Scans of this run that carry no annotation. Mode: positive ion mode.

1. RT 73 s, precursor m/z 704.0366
173.0368 (4);
330.9477 (4);
370.0178 (6);
560.8112 (4);
582.0106 (3);
586.8756 (3);
604.8872 (4);
606.6838 (4);
640.9959 (4);
644.0140 (100);
644.8557 (3);
645.0093 (26);
646.0222 (7);
685.9804 (3)

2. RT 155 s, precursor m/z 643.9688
296.8282 (46);
376.9185 (34);
385.0486 (37);
457.9863 (48);
489.2474 (43);
499.8374 (29);
542.8763 (40);
561.0372 (32);
561.5797 (71);
574.9711 (29);
582.0431 (42);
602.0224 (100);
640.9926 (57);
641.2722 (48)

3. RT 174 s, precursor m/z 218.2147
105.0284 (7);
135.9687 (6);
159.0334 (5);
162.9132 (6);
163.0048 (11);
167.0374 (6);
177.0367 (4);
180.9254 (5);
187.9606 (4);
196.9243 (5);
197.0127 (5);
200.2037 (5);
205.1337 (4);
218.2109 (100)

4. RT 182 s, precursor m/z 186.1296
86.9739 (8);
93.0330 (12);
116.9839 (10);
123.0411 (10);
127.0940 (15);
135.0066 (6);
144.9928 (14);
145.1029 (17);
163.0030 (24);
163.1149 (100);
164.1110 (11);
181.1252 (24);
181.9462 (20);
186.1276 (38)

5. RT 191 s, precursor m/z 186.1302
77.0172 (7);
103.0518 (7);
117.0740 (9);
121.0622 (8);
129.0761 (7);
145.1022 (20);
146.0986 (7);
154.0277 (12);
163.1128 (100);
164.1153 (19);
167.0703 (8);
181.1221 (28);
181.9575 (9);
182.1260 (8)

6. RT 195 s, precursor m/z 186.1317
121.0606 (16);
127.0932 (15);
144.9921 (7);
145.1055 (39);
145.9159 (6);
163.0007 (9);
163.1145 (100);
163.9431 (7);
164.1156 (11);
165.0784 (7);
167.0751 (6);
170.0490 (7);
181.1239 (16);
186.1290 (20)

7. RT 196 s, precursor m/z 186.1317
75.0257 (9);
84.9550 (18);
93.0271 (9);
111.0754 (10);
127.0911 (23);
144.9963 (10);
145.0996 (11);
146.1047 (11);
153.0932 (9);
163.0001 (11);
163.1142 (100);
164.1150 (8);
181.1278 (51);
186.1349 (26)

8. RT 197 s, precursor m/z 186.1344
79.0147 (5);
98.9806 (5);
101.9804 (5);
105.0650 (6);
107.0512 (9);
117.0038 (6);
118.9407 (5);
121.0622 (7);
143.9917 (5);
145.1042 (12);
163.1141 (100);
164.1081 (5);
181.1231 (18);
182.0401 (6)

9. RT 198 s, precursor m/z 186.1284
75.0196 (18);
76.9243 (6);
85.0964 (5);
93.0316 (13);
127.0928 (15);
144.9985 (7);
145.1023 (33);
146.1042 (6);
162.9980 (11);
163.1142 (100);
164.1119 (5);
165.1150 (6);
181.1246 (64);
182.1241 (8)

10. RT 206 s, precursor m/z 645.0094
144.0654 (49);
179.0243 (39);
216.8505 (34);
420.8994 (30);
440.9128 (71);
461.0156 (30);
492.9171 (32);
505.4194 (30);
511.0283 (36);
521.9757 (36);
564.9634 (36);
589.0473 (32);
597.8238 (30);
645.0062 (100)

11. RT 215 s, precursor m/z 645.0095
201.1175 (41);
216.0628 (37);
308.8469 (45);
331.9713 (64);
337.1059 (100);
350.0692 (37);
436.0706 (43);
480.4339 (50);
497.9231 (43);
499.1418 (43);
510.8821 (36);
523.0247 (41);
540.7498 (41);
645.0088 (82)

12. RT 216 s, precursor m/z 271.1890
156.8836 (9);
159.0198 (9);
160.9910 (15);
210.1554 (7);
210.9719 (7);
220.9050 (6);
228.9552 (9);
230.9303 (6);
232.0486 (5);
271.1870 (100)

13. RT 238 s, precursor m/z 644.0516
271.9508 (52);
328.8621 (58);
353.0770 (65);
354.8433 (81);
472.3679 (100);
474.2437 (52);
495.0253 (65);
515.0263 (52);
522.7996 (68);
525.9448 (65);
549.0916 (58);
579.0643 (68);
589.9685 (77);
638.7912 (65)

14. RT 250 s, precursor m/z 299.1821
95.0862 (5);
106.0839 (5);
168.8532 (5);
248.9440 (6);
252.8691 (8);
253.1784 (8);
299.1852 (100)

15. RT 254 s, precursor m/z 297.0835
99.9835 (41);
109.1186 (43);
114.9676 (34);
155.1433 (51);
166.8566 (36);
190.9885 (52);
202.8862 (48);
225.0462 (34);
231.0219 (30);
248.9919 (31);
281.0125 (43);
281.0486 (100);
282.0498 (57);
283.0301 (52)

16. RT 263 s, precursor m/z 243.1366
177.0341 (11);
177.1682 (7);
193.9966 (9);
206.0102 (7);
228.0023 (6);
243.1336 (100)

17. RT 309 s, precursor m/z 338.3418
80.9466 (24);
123.1141 (25);
201.8556 (32);
204.1200 (21);
223.1302 (27);
240.2304 (29);
287.2725 (32);
321.3120 (21);
338.3422 (100)

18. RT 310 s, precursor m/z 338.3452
136.0337 (56);
137.0584 (41);
202.0112 (54);
239.0835 (68);
255.2473 (71);
314.2514 (85);
321.3379 (100)

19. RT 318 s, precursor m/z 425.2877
82.9382 (12);
139.1100 (9);
250.9693 (6);
279.1624 (10);
306.8930 (7);
308.9036 (6);
312.0331 (6);
357.0361 (6);
386.9868 (7);
405.2352 (7);
406.9965 (6);
418.9806 (6);
423.1997 (6);
425.2872 (100)

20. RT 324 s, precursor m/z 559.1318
225.0620 (8);
226.0450 (3);
231.1181 (3);
267.9766 (3);
286.9916 (3);
299.0752 (3);
357.0694 (5);
373.1133 (3);
374.0941 (3);
392.7293 (3);
455.0394 (3);
508.6945 (3);
517.9139 (3);
559.1304 (100)

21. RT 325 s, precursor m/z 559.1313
223.0643 (1);
224.0615 (1);
225.0627 (2);
299.0595 (2);
299.0872 (2);
300.0615 (2);
356.0772 (3);
357.0675 (3);
371.0974 (2);
372.1071 (3);
373.1002 (6);
374.0987 (2);
375.0946 (2);
559.1313 (100)

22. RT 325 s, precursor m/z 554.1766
223.0645 (64);
224.0655 (10);
225.0482 (12);
281.0475 (10);
285.0104 (25);
299.0634 (31);
355.0701 (62);
356.0697 (21);
357.0667 (15);
371.1021 (100);
372.1013 (27);
373.0948 (38);
519.1421 (10);
551.6296 (17)

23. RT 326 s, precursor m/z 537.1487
223.0652 (50);
224.0659 (12);
225.0442 (10);
281.0512 (13);
286.0144 (9);
297.0882 (15);
299.0584 (15);
355.0689 (100);
356.0743 (36);
357.0687 (18);
358.0671 (8);
371.0985 (42);
372.1056 (31);
373.1001 (20)

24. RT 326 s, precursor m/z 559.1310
223.0647 (3);
224.0665 (1);
225.0477 (2);
225.0683 (2);
226.0517 (2);
287.0127 (2);
301.2679 (1);
357.0825 (3);
372.0986 (2);
373.1017 (5);
374.1041 (3);
377.0778 (1);
519.1306 (1);
559.1306 (100)

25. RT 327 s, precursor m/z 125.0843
124.0868 (100);
125.0857 (28)

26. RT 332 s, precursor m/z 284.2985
115.9617 (6);
133.0833 (6);
215.9708 (6);
224.0995 (9);
236.8775 (6);
240.2250 (7);
243.1321 (8);
245.8783 (7);
247.2440 (6);
247.8958 (6);
248.2087 (8);
256.8867 (12);
261.8975 (13);
284.2961 (100)

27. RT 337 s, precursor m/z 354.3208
75.0256 (10);
77.0021 (30);
85.0464 (9);
95.0166 (10);
111.0572 (13);
131.0870 (9);
146.1047 (10);
149.0831 (11);
295.2854 (11);
313.2940 (57);
331.3049 (100);
332.3136 (21);
340.0783 (10);
354.3165 (51)

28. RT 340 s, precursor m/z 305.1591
109.0955 (5);
166.9862 (9);
167.9895 (7);
197.9345 (10);
226.0295 (11);
246.1305 (6);
249.1390 (9);
262.0667 (5);
280.9077 (10);
283.8962 (6);
287.1596 (6);
302.1420 (6);
305.1565 (100)

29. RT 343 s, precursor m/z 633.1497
223.0642 (3);
225.0540 (4);
287.0065 (3);
297.0836 (7);
355.0684 (3);
356.0735 (7);
357.0762 (13);
371.1041 (7);
372.1010 (7);
373.1007 (13);
374.1081 (3);
375.0813 (3);
431.0720 (2);
633.1511 (100)

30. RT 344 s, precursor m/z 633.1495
225.0594 (4);
299.0683 (3);
301.0531 (2);
355.0693 (6);
356.0714 (3);
357.0699 (13);
371.1026 (6);
372.1036 (4);
373.1008 (12);
374.1023 (3);
429.0905 (3);
446.1229 (3);
447.1239 (3);
633.1497 (100)

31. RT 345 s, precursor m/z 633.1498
223.0696 (4);
224.0661 (3);
285.0178 (3);
299.0650 (2);
301.0689 (4);
321.1486 (3);
355.0730 (6);
357.0662 (8);
359.0618 (3);
371.0986 (6);
372.0731 (3);
373.0991 (12);
447.1190 (4);
633.1496 (100)

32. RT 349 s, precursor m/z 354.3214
77.0009 (14);
103.0663 (6);
121.0662 (6);
157.0404 (6);
295.2865 (8);
313.2924 (31);
314.0981 (6);
331.3048 (100);
332.3041 (11);
333.3094 (8);
344.0613 (7);
349.3149 (14);
350.3033 (7);
354.3210 (64)

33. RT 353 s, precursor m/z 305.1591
80.9421 (6);
115.0705 (11);
183.0401 (7);
218.1333 (6);
223.1115 (7);
232.0996 (6);
247.1280 (9);
262.8904 (12);
280.9039 (9);
282.9016 (19);
287.2719 (6);
298.9207 (10);
298.9343 (14);
305.1581 (100)

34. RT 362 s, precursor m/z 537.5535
281.2966 (42);
282.2797 (100);
283.2854 (22);
284.2800 (6);
299.3056 (66);
300.3116 (13);
301.3197 (3);
318.7916 (3);
381.7997 (2);
426.7939 (3);
471.7983 (6);
489.8068 (17);
507.8115 (4)

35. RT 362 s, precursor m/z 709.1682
158.9883 (5);
227.0515 (4);
241.0318 (3);
242.0784 (3);
293.1298 (4);
304.9621 (3);
358.0705 (4);
374.1019 (6);
429.0560 (4);
496.9851 (3);
707.1678 (100);
707.4583 (7);
707.6058 (4);
709.1687 (47)

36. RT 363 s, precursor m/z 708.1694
223.0668 (3);
225.0385 (3);
299.0560 (4);
300.0700 (4);
355.0685 (9);
356.0660 (5);
357.0682 (5);
372.1035 (6);
373.0968 (4);
374.1019 (6);
431.0944 (5);
433.0753 (4);
449.1191 (3);
708.1676 (100)

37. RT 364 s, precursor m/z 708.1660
225.0680 (3);
283.0519 (3);
285.0052 (6);
355.0631 (4);
356.0653 (4);
357.0706 (12);
358.0758 (7);
359.0254 (3);
360.0250 (4);
372.0986 (3);
373.1012 (11);
447.1217 (6);
448.1234 (4);
708.1716 (100)

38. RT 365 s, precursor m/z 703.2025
223.0612 (26);
297.0911 (22);
299.0660 (26);
355.0688 (57);
357.0673 (13);
359.0312 (14);
371.1032 (100);
372.0983 (27);
373.0964 (14);
374.0978 (23);
429.0941 (22);
430.1030 (13);
445.1163 (29);
446.1285 (19)

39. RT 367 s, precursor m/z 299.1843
185.8888 (8);
210.8921 (6);
215.8886 (5);
218.8763 (7);
232.8893 (5);
253.0852 (6);
253.1744 (4);
253.2415 (5);
260.9730 (5);
262.1545 (5);
282.2894 (5);
283.2874 (6);
299.1850 (100)

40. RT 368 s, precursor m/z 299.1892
83.0811 (86);
105.0655 (91);
157.0737 (69);
210.9932 (66);
220.8721 (83);
223.2056 (66);
225.1355 (71);
239.0078 (94);
252.1677 (66);
259.8944 (89);
260.8526 (54);
283.2856 (63);
284.1580 (100);
297.1866 (66)

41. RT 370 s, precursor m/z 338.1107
107.9658 (28);
139.1105 (28);
153.0748 (20);
185.9842 (21);
191.9716 (24);
209.2070 (22);
234.9886 (42);
277.2502 (17);
281.2427 (22);
284.1017 (29);
304.3092 (30);
308.8717 (48);
324.2469 (29);
338.1088 (100)

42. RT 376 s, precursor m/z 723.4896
191.9027 (7);
327.0699 (9);
439.2093 (7);
495.2083 (11);
495.2713 (26);
551.3275 (27);
552.3345 (11);
607.3902 (40);
608.3997 (17);
663.4520 (100);
664.4543 (44);
665.4579 (9);
685.4385 (39);
686.4324 (8)

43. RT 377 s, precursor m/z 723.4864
439.2085 (6);
495.2688 (9);
496.2645 (9);
551.3272 (17);
552.3322 (11);
553.3399 (7);
607.3878 (32);
608.3944 (14);
663.3830 (4);
663.4540 (100);
664.4545 (41);
665.4550 (9);
685.4319 (16);
686.4443 (10)

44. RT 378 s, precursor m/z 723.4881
439.2067 (12);
440.2095 (4);
495.2660 (28);
496.2747 (6);
551.3263 (25);
552.3256 (8);
607.3918 (45);
608.3948 (19);
663.4547 (100);
664.4585 (45);
665.4164 (2);
665.4598 (9);
685.4343 (32);
686.4373 (9)

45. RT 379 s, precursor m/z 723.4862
439.2053 (7);
495.2698 (12);
496.2742 (4);
551.3271 (20);
552.3354 (6);
607.3926 (36);
608.3932 (13);
609.3937 (3);
663.4532 (100);
664.4583 (48);
665.4581 (7);
666.4677 (3);
685.4337 (27);
686.4409 (10)

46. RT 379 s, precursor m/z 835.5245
173.0785 (100);
173.1059 (9);
174.0775 (12);
175.1017 (11);
195.0143 (7);
207.1232 (8);
438.9340 (9);
507.2203 (9);
551.3205 (12);
568.9440 (7);
755.3317 (12);
757.3820 (8);
780.6878 (10);
792.5562 (9)

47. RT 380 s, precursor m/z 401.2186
117.9547 (12);
163.0755 (14);
223.1393 (10);
352.6779 (100);
353.1821 (28);
353.6776 (28);
354.6714 (14);
360.2021 (13);
361.1952 (11);
368.0009 (11);
389.7095 (23);
390.2094 (19);
390.7026 (10);
399.3065 (13)

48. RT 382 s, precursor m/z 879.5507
190.8713 (6);
196.9786 (5);
200.0116 (5);
204.9971 (5);
215.0871 (11);
217.1053 (100);
218.1089 (24);
256.1018 (4);
311.1039 (6);
473.0072 (5);
525.0491 (5);
527.2844 (5);
642.3094 (4);
831.2203 (5)

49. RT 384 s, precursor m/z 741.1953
149.0413 (12);
167.0568 (13);
239.0991 (17);
281.0532 (12);
299.0623 (100);
300.0641 (31);
355.0723 (24);
359.0313 (36);
415.0355 (28);
429.0869 (37);
430.0916 (15);
431.0880 (12);
503.1089 (41);
504.1099 (25)

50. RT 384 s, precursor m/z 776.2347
223.0653 (23);
225.0439 (33);
297.0822 (17);
299.0624 (34);
355.0701 (100);
356.0770 (29);
359.0357 (17);
360.0343 (14);
371.1025 (90);
372.1005 (43);
429.0891 (32);
445.1186 (56);
503.1089 (21);
505.1018 (15)

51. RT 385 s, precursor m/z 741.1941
167.0542 (16);
225.0448 (16);
239.0948 (30);
281.0542 (18);
299.0625 (100);
300.0617 (21);
355.0714 (29);
359.0280 (37);
415.0383 (23);
429.0888 (54);
430.0886 (16);
503.1095 (58);
504.1086 (23);
505.1086 (23)

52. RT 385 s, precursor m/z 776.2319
223.0654 (30);
225.0439 (21);
285.0139 (20);
297.0873 (28);
299.0620 (46);
355.0715 (78);
356.0762 (42);
357.0725 (18);
359.0251 (24);
371.1028 (100);
372.1010 (34);
373.0998 (23);
429.0859 (29);
445.1250 (41)

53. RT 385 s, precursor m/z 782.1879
223.0621 (18);
225.0626 (16);
298.0877 (18);
300.0653 (15);
355.0705 (18);
356.0709 (22);
357.0707 (22);
371.1017 (21);
372.1042 (23);
373.1025 (25);
429.0947 (15);
445.1225 (24);
778.2188 (18);
782.1875 (100)

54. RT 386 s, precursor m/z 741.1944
225.0419 (20);
239.0966 (21);
299.0625 (100);
300.0650 (31);
355.0679 (28);
357.0643 (15);
359.0278 (38);
361.0292 (15);
415.0419 (17);
429.0899 (55);
430.0897 (19);
503.1109 (51);
504.1096 (44);
505.1048 (29)

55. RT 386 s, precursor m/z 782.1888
299.0812 (28);
301.0539 (20);
355.0738 (40);
357.0643 (16);
361.0266 (16);
371.1071 (34);
372.0984 (23);
373.1006 (49);
374.1010 (29);
431.0967 (16);
447.1187 (25);
449.1273 (16);
779.2311 (15);
782.1864 (100)

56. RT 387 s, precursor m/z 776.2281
223.0669 (35);
285.0085 (18);
297.0812 (27);
299.0628 (38);
355.0725 (53);
356.0722 (29);
371.1018 (100);
372.1033 (32);
373.1021 (19);
429.0910 (27);
445.1153 (47);
446.1203 (29);
447.1227 (23);
521.1364 (21)

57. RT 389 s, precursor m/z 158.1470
115.9599 (100);
133.9771 (71);
142.0782 (19);
147.9524 (30)

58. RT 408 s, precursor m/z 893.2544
223.0643 (20);
239.0956 (14);
281.0486 (20);
297.0804 (17);
299.0648 (28);
300.0629 (16);
355.0703 (100);
356.0726 (25);
357.0712 (17);
371.1010 (99);
372.1031 (22);
373.0995 (26);
429.0881 (36);
445.1201 (40)

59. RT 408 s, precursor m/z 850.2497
223.0653 (23);
285.0116 (18);
297.0824 (19);
299.0642 (28);
355.0704 (100);
356.0694 (43);
357.0660 (21);
359.0306 (36);
371.1014 (88);
372.1042 (34);
373.1020 (18);
429.0884 (20);
445.1164 (33);
447.1206 (15)

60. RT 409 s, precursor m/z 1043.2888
239.0968 (30);
285.0154 (22);
299.0593 (30);
355.0712 (100);
356.0775 (56);
357.0714 (44);
371.1020 (79);
372.1064 (30);
429.0915 (96);
430.0871 (23);
431.0893 (18);
445.1141 (61);
446.1214 (25);
503.1150 (31)

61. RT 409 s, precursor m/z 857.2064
285.0106 (12);
299.0708 (12);
301.0613 (12);
355.0735 (14);
356.0749 (15);
357.0600 (24);
361.0139 (14);
372.1088 (15);
374.1167 (16);
432.0927 (15);
447.1210 (19);
507.1072 (11);
855.2047 (100);
857.2079 (52)

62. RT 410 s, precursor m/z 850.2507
223.0624 (20);
281.0500 (24);
297.0827 (23);
299.0609 (42);
355.0724 (73);
356.0722 (34);
371.1024 (100);
372.1024 (46);
373.1000 (46);
429.0909 (33);
430.0935 (23);
445.1190 (50);
446.1239 (17);
519.1415 (18)

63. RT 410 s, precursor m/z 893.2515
223.0608 (17);
285.0065 (16);
297.0837 (20);
299.0662 (15);
355.0705 (100);
356.0714 (25);
357.0679 (18);
359.0263 (20);
371.1026 (81);
372.1018 (18);
429.0881 (33);
445.1216 (48);
446.1195 (16);
503.1105 (18)

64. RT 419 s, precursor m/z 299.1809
129.9328 (9);
155.0569 (8);
167.0722 (8);
169.0822 (7);
169.1037 (7);
211.1158 (7);
229.9958 (7);
253.1827 (17);
256.2610 (7);
275.9153 (7);
276.9232 (7);
280.1074 (8);
283.1764 (22);
299.1830 (100)

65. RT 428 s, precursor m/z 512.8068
158.9846 (7);
166.0969 (7);
336.8021 (8);
381.7994 (13);
426.7953 (13);
439.8232 (10);
471.7921 (12);
487.8103 (15);
489.8067 (100);
490.8225 (9);
503.8420 (7);
507.7274 (7);
507.8182 (16);
510.5104 (8)

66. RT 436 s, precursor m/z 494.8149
190.8715 (15);
334.8076 (16);
336.8001 (28);
363.7922 (17);
381.7988 (47);
415.8046 (20);
424.7931 (12);
426.7947 (62);
445.9268 (12);
471.7836 (24);
487.8179 (18);
489.8037 (100);
490.7943 (14);
491.8094 (12)

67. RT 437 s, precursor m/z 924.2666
225.0396 (24);
297.0813 (22);
298.0822 (18);
299.0629 (33);
355.0698 (74);
356.0713 (29);
357.0638 (18);
360.0245 (21);
371.1028 (100);
372.1063 (26);
373.1021 (16);
429.0954 (40);
445.1174 (35);
447.1123 (16)

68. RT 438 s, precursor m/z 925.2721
223.0653 (25);
285.0113 (18);
355.0730 (69);
356.0685 (30);
357.0661 (27);
359.0310 (25);
371.1031 (100);
372.1070 (31);
373.0978 (25);
429.0852 (35);
430.0914 (21);
445.1145 (65);
446.1181 (25);
447.1193 (20)

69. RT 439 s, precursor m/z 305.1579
106.9493 (3);
135.9257 (5);
180.9755 (4);
213.0522 (4);
228.8780 (3);
235.8983 (4);
236.9028 (3);
245.8889 (4);
252.9023 (4);
257.8971 (4);
280.8985 (12);
282.8943 (10);
298.9122 (6);
305.1587 (100)

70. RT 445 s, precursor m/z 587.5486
115.9657 (4);
173.0810 (4);
197.0810 (4);
210.9837 (4);
246.8398 (4);
263.0665 (4);
301.8214 (4);
338.9820 (4);
385.0867 (5);
464.0544 (4);
481.8363 (4);
529.3740 (4);
585.4478 (26);
587.5533 (100)

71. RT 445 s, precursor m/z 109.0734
77.9956 (7);
87.0037 (6);
88.0018 (11);
95.0585 (3);
106.0121 (11);
109.0739 (100)

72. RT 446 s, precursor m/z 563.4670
209.1180 (27);
210.1145 (6);
237.1127 (21);
281.3022 (19);
282.2803 (80);
283.2844 (16);
293.1781 (11);
299.3044 (19);
300.3229 (7);
309.3306 (16);
310.3105 (100);
311.3124 (15);
327.3380 (17);
507.4111 (8)

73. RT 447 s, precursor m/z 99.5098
83.9933 (15);
88.9978 (8);
93.9674 (7);
97.0070 (100);
97.1173 (5);
98.0041 (9)

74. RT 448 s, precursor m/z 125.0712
74.9331 (10);
76.9285 (9);
80.0564 (17);
83.0576 (25);
84.0384 (12);
101.9310 (13);
102.9526 (14);
114.9470 (12);
115.9611 (91);
116.9697 (100);
117.9594 (10);
118.9653 (16)

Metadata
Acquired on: maXis
Run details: run type: blank
Data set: DrugMetabolism
Tags: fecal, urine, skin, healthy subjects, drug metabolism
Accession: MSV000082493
